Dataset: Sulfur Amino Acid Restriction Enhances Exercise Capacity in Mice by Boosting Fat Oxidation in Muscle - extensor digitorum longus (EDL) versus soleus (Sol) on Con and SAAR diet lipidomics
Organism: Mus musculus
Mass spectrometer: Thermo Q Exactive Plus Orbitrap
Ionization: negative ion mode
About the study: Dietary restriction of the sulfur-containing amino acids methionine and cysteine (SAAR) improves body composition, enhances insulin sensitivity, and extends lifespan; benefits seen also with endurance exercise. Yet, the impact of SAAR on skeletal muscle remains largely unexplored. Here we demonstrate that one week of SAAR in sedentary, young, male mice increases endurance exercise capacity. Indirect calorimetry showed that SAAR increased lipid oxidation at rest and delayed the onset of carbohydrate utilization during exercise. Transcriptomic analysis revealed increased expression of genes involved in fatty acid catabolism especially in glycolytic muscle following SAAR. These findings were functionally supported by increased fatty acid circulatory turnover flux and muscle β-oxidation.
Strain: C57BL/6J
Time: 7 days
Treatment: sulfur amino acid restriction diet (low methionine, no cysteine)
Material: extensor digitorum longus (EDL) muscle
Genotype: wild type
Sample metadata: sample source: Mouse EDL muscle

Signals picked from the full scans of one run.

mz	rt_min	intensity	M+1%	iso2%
765.771	19.31	2.5e5	54	-
767.550	19.31	1.5e5	-	-
381.232	19.31	1.1e5	-	-
757.708	19.33	1.2e5	-	-
801.842	19.33	1.2e5	-	-
599.528	19.33	9.9e4	-	-
969.995	19.35	1.8e5	64	-
783.734	19.35	1.6e5	51	52
758.946	19.38	1.0e5	-	-
563.578	19.40	5.1e5	36	-
961.707	19.40	4.0e5	73	-
989.803	19.40	2.1e5	68	-
988.723	19.40	1.4e5	-	-
967.761	19.40	1.1e5	-	-
455.203	19.40	1.1e5	-	-
991.772	19.45	2.3e5	96	70
942.732	19.47	1.8e5	-	-
822.795	19.47	1.4e5	-	-
940.725	19.49	6.7e5	-	-
985.707	19.49	2.1e5	54	-
837.675	19.49	1.8e5	68	-
937.751	19.49	1.3e5	-	-
731.766	19.52	1.8e5	61	-
937.706	19.59	1.0e6	65	-
759.797	19.59	2.8e5	54	-
987.717	19.59	1.8e5	-	-
577.593	19.61	7.9e5	42	11
733.629	19.63	3.9e5	56	-
937.536	19.63	1.5e5	66	-
961.751	19.63	1.0e5	-	-
703.593	19.63	9.8e4	-	-
963.722	19.66	6.2e5	80	-
990.740	19.66	1.7e5	54	-
571.498	19.66	9.7e4	-	-
966.725	19.68	1.8e5	-	-
793.801	19.68	1.4e5	-	-
255.363	19.68	1.0e5	-	-
913.751	19.70	2.7e5	58	-
807.817	19.70	1.5e5	62	-
227.165	19.70	1.0e5	-	-
745.781	19.73	3.4e5	60	-
327.254	19.73	1.3e5	-	-
553.282	19.73	1.1e5	-	-
223.029	19.75	1.1e5	-	-
942.741	19.80	7.8e5	70	21
939.767	19.80	3.4e5	81	-
832.398	19.80	1.8e5	52	73
671.587	19.80	1.1e5	-	-
239.985	19.84	1.1e5	-	-
591.609	19.87	3.9e5	47	-
903.723	19.87	1.3e5	-	-
865.707	19.91	7.5e5	66	47
963.767	19.91	1.5e5	81	-
966.740	19.93	4.2e5	-	-
992.756	19.93	1.2e5	-	-
338.240	19.93	1.2e5	-	-
831.648	19.93	1.1e5	-	-
965.736	19.96	3.9e5	-	-
788.832	19.96	1.7e5	-	-
773.812	19.96	1.3e5	60	-
225.113	19.96	1.1e5	-	-
449.293	19.96	1.1e5	-	-
340.211	19.96	1.1e5	-	-
214.145	19.96	1.0e5	-	-
864.577	19.98	9.0e5	46	-
242.176	19.98	7.6e5	14	-
791.542	19.98	4.2e5	-	-
762.510	19.98	4.0e5	-	-
215.129	19.98	3.2e5	-	-
313.218	19.98	2.7e5	-	-
816.576	19.98	2.6e5	-	-
746.514	19.98	2.4e5	-	-
210.987	19.98	1.1e5	-	-
228.161	19.98	1.1e5	-	-
329.234	19.98	1.0e5	-	-
224.986	19.98	1.0e5	-	-
915.767	20.00	3.3e5	65	-
801.843	20.00	2.1e5	-	-
209.155	20.00	1.2e5	-	-
680.979	20.00	1.0e5	-	-
249.150	20.03	3.1e5	-	-
275.150	20.05	1.1e5	-	-
245.140	20.05	1.1e5	-	-
761.660	20.07	5.3e5	-	-
962.597	20.07	4.8e5	47	19
941.783	20.07	3.5e5	72	-
643.531	20.10	1.4e5	-	-
802.847	20.10	1.3e5	-	-
787.828	20.14	2.7e5	-	-
944.757	20.17	9.2e5	58	24
970.770	20.19	1.4e5	87	-
760.294	20.19	1.2e5	-	-
298.943	20.19	1.1e5	-	-
943.753	20.21	4.6e5	-	-
905.739	20.21	1.3e5	70	-
835.849	20.21	1.3e5	-	-
347.135	20.21	9.9e4	-	-
849.865	20.24	1.7e5	60	-
867.723	20.26	5.6e5	54	39
269.103	20.26	1.1e5	-	-
